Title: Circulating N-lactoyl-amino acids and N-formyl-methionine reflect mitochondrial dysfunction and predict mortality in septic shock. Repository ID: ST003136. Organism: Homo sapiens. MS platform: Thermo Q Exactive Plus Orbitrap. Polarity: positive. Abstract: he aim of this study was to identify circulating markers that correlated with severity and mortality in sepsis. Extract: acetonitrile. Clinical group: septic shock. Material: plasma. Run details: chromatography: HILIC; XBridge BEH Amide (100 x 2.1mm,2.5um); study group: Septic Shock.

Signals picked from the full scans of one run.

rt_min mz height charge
4.20 268.008 1.2e5 -
4.20 632.363 9.5e4 -
4.20 345.213 8.7e4 -
4.20 408.179 8.6e4 -
4.20 421.147 8.5e4 -
4.20 247.042 8.2e4 -
4.20 360.168 8.0e4 -
4.22 495.148 9.1e5 1
4.22 304.161 7.7e5 1
4.22 118.066 6.7e5 -
4.22 287.160 4.8e5 -
4.22 248.078 4.2e5 -
4.22 344.194 3.5e5 1
4.22 451.136 2.9e5 -
4.22 173.129 2.9e5 -
4.22 760.484 2.6e5 1
4.22 223.021 2.3e5 -
4.22 372.223 2.0e5 -
4.22 226.082 1.9e5 -
4.22 451.215 1.5e5 -
4.22 745.871 1.3e5 -
4.22 247.106 9.1e4 -
4.24 305.186 9.9e5 1
4.24 407.189 7.1e5 -
4.24 304.212 5.4e5 1
4.24 659.328 4.5e5 1
4.24 693.333 3.3e5 1
4.24 131.278 2.8e5 -
4.24 263.103 2.3e5 -
4.24 287.124 2.2e5 -
4.24 311.117 2.2e5 -
4.24 511.284 2.0e5 -
4.24 489.299 1.6e5 -
4.24 337.142 1.6e5 -
4.24 161.092 1.5e5 -
4.24 176.139 1.5e5 -
4.24 217.068 1.3e5 -
4.24 197.053 1.1e5 -
4.24 182.093 1.1e5 -
4.24 75.031 1.0e5 -
